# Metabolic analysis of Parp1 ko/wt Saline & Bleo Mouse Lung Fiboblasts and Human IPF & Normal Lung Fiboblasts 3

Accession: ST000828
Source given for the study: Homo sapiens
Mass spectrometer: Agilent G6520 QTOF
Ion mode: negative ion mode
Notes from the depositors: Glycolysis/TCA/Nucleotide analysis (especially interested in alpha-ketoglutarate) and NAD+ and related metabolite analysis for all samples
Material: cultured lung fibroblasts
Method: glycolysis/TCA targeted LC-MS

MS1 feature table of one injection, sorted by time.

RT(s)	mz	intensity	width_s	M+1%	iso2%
1036	817.036	1.1e3	11	31	-
1036	614.963	1.0e3	16	-	-
1036	741.991	8.6e2	14	-	-
1036	630.945	8.0e2	7	-	-
1037	378.970	3.0e3	12	-	-
1037	261.033	2.9e3	15	-	-
1037	942.013	1.4e3	14	38	-
1037	303.030	1.4e3	16	-	-
1037	676.950	1.1e3	10	-	-
1037	190.034	1.0e3	12	-	-
1037	638.998	9.7e2	7	-	-
1037	227.200	9.6e2	58	-	-
1037	822.096	8.2e2	18	-	-
1038	563.061	2.9e3	15	-	-
1038	429.019	2.0e3	11	-	-
1038	926.042	2.0e3	15	-	-
1038	336.998	1.9e3	15	-	-
1038	910.063	1.1e3	14	-	-
1038	391.571	9.9e2	10	-	-
1038	666.011	8.8e2	20	-	-
1038	390.910	8.1e2	21	-	-
1038	220.984	7.4e2	6	-	-
1038	660.979	7.2e2	9	-	-
1039	904.058	1.7e3	13	-	-
1039	285.100	9.3e2	15	-	-
1039	854.996	7.9e2	7	-	-
1039	684.990	7.2e2	16	-	-
1040	420.009	1.7e3	6	-	-
1040	701.988	1.6e3	19	37	47
1040	888.081	1.5e3	13	-	-
1040	847.053	1.3e3	10	-	-
1040	620.029	1.3e3	10	-	-
1040	1005.971	8.9e2	76	-	-
1040	466.978	8.6e2	9	-	-
1040	581.955	7.8e2	58	-	-
1041	305.040	2.1e3	21	-	-
1041	900.986	9.6e2	10	-	-
1041	1007.997	8.4e2	56	-	-
1041	241.010	7.6e2	18	-	-
1042	780.022	1.7e3	42	32	-
1042	395.974	1.6e3	11	-	-
1042	863.028	1.5e3	9	-	-
1042	382.099	1.3e3	12	-	-
1042	984.002	1.2e3	45	-	-
1042	223.015	9.9e2	10	-	-
1042	693.965	9.6e2	12	-	-
1042	685.104	7.8e2	7	-	-
1042	324.045	7.6e2	8	-	-
1042	978.975	7.4e2	28	-	-
1042	686.006	7.4e2	11	-	-
1042	785.974	7.1e2	13	-	-
1043	282.019	2.2e3	11	-	-
1043	885.009	1.7e3	10	-	-
1043	605.004	1.5e3	10	-	-
1043	359.998	1.1e3	14	-	-
1043	624.980	9.8e2	12	-	-
1043	453.018	9.3e2	8	-	-
1043	381.998	8.9e2	8	-	-
1043	662.953	8.4e2	9	-	-
1043	948.030	8.3e2	10	-	-
1043	504.075	7.4e2	4	-	-
1044	535.032	1.4e3	7	-	-
1044	380.000	1.2e3	12	-	-
1044	717.966	1.1e3	20	-	-
1044	629.066	1.1e3	5	-	-
1044	304.058	1.1e3	12	-	-
1044	640.957	7.9e2	16	-	-
1045	522.039	1.8e3	12	37	-
1045	676.937	1.2e3	11	-	-
1045	640.951	7.3e2	9	-	-
1046	463.035	2.2e3	10	20	-
1046	950.065	1.8e3	10	41	-
1046	447.061	1.5e3	11	-	-
1046	660.960	1.4e3	11	-	-
1046	664.113	9.4e2	12	-	-
1046	678.935	7.7e2	10	-	-
1047	669.105	2.3e3	10	-	-
1047	972.049	1.4e3	8	38	30
1047	988.016	1.1e3	12	85	-
1047	991.089	1.1e3	13	53	-
1047	934.086	9.5e2	10	-	-
1047	174.953	9.3e2	7	-	-
1047	1013.086	8.6e2	5	-	-
1047	576.068	8.2e2	13	-	-
1048	173.006	2.3e3	45	-	-
1048	247.041	2.3e3	23	-	-
1048	772.140	1.6e3	7	-	-
1048	441.971	1.5e3	15	-	-
1048	691.088	1.0e3	10	-	-
1048	810.083	8.7e2	12	-	-
1048	145.015	8.6e2	9	-	-
1049	426.078	2.0e3	13	-	-
1049	479.941	1.1e3	12	-	-
1049	143.106	9.2e2	67	-	-
1050	424.031	3.0e3	16	-	-
1050	516.051	2.2e3	15	25	-
1050	477.945	1.4e3	13	-	-
1050	457.947	1.1e3	14	-	-
1050	193.052	9.3e2	34	-	-
1050	1063.023	9.1e2	15	-	-
1051	428.056	3.1e3	17	-	-
1051	134.045	2.7e3	15	-	-
1051	154.944	2.2e3	23	-	-
1051	807.993	1.7e3	18	22	-
1051	1078.131	1.6e3	8	46	-
1051	805.001	1.5e3	11	-	-
1051	554.005	1.3e3	8	-	-
1051	653.135	1.1e3	16	-	-
1051	769.025	9.3e2	11	-	-
1051	753.059	9.2e2	12	-	-
1051	1176.232	9.1e2	21	64	-
1051	1100.118	7.9e2	6	49	-
1051	1116.085	7.8e2	11	56	-
1052	406.012	3.1e3	15	-	-
1052	692.069	2.1e3	10	-	-
1052	165.019	2.0e3	14	-	-
1052	789.029	1.5e3	9	36	71
1052	405.020	1.4e3	16	-	-
1052	495.914	1.2e3	12	-	-
1052	429.054	8.2e2	12	-	-
1052	171.101	8.0e2	4	-	-
1052	766.009	7.9e2	10	45	77
1052	781.987	7.7e2	15	-	-
1052	129.019	7.2e2	11	-	-
1053	211.001	2.4e3	17	-	-
1053	313.044	1.4e3	11	-	-
1053	501.987	1.1e3	6	-	-
1053	493.919	1.1e3	11	-	-
1053	249.033	9.4e2	20	-	-
1053	152.938	9.3e2	35	-	-
1053	765.995	8.5e2	9	42	-
1053	1055.106	7.3e2	7	-	-
1054	396.959	3.1e3	11	15	45
1054	382.985	1.2e3	14	-	-
1054	622.149	1.2e3	11	-	-
1054	297.070	1.0e3	10	-	-
1054	150.978	9.8e2	12	-	-
1054	142.019	8.8e2	11	-	-
1055	647.063	2.2e3	10	-	-
1055	345.010	2.1e3	11	-	-
1055	418.942	8.4e2	12	-	-
1056	360.982	3.0e3	11	-	-
1056	132.938	9.9e2	20	-	-
1056	685.013	9.7e2	8	-	-
1056	851.026	9.0e2	9	-	-
1056	395.084	8.4e2	8	-	-
1056	554.008	7.3e2	5	-	-
1056	866.999	7.3e2	9	69	-
1057	380.986	1.9e3	11	-	-
1057	401.003	1.9e3	13	-	-
1057	827.988	1.6e3	19	-	-
1057	281.249	9.8e2	16	-	-
1057	829.029	9.0e2	7	-	-
1057	856.980	7.7e2	26	-	-
1058	458.959	2.7e3	11	-	-
1058	280.023	1.4e3	12	-	-
1058	539.945	1.1e3	9	-	-
1058	555.917	8.8e2	10	-	-
1059	556.938	1.4e3	9	-	-
1059	617.917	1.0e3	10	-	-
1059	503.985	9.0e2	10	-	-
1059	482.096	9.0e2	14	-	-
1059	481.051	8.6e2	12	-	-
1060	442.985	2.1e3	12	-	-
1060	579.963	2.1e3	10	-	-
1060	563.988	1.4e3	12	-	-
1060	601.945	1.2e3	11	-	-
1060	540.960	8.8e2	7	-	-
1060	480.959	7.4e2	11	-	-
1061	192.958	9.5e2	28	-	-
1061	426.784	8.6e2	5	-	-
1061	578.916	7.8e2	9	-	-
1062	154.936	3.1e3	5	-	-
1062	338.062	7.3e2	17	-	-
1063	493.023	1.6e3	17	-	-
1064	241.217	1.6e3	29	-	-
1064	253.218	7.8e2	27	-	-
1064	112.936	7.2e2	10	-	-
1065	1005.968	8.8e2	80	-	-
1067	135.030	1.2e3	27	-	-
1067	1007.993	7.5e2	4	-	-
1068	78.959	2.7e3	35	-	-
1068	214.933	1.3e3	10	-	-
1068	196.930	1.1e3	5	-	-
1068	476.074	9.6e2	9	-	-
1068	354.855	9.5e2	27	-	-
1068	983.986	9.0e2	9	-	-
1068	270.862	7.5e2	26	-	-
1069	142.021	7.2e2	23	-	-
1070	173.004	1.3e3	6	-	-
1070	356.997	9.9e2	41	-	-
1070	452.814	9.2e2	8	-	-
1070	706.730	8.3e2	12	-	-
1070	134.893	7.7e2	30	-	-
1071	178.972	2.2e3	33	-	-
1071	608.744	1.1e3	9	-	-
1071	476.071	1.1e3	24	-	-
1071	394.953	7.5e2	34	-	-
1072	606.061	2.6e3	8	-	-
1072	350.828	1.4e3	36	-	-
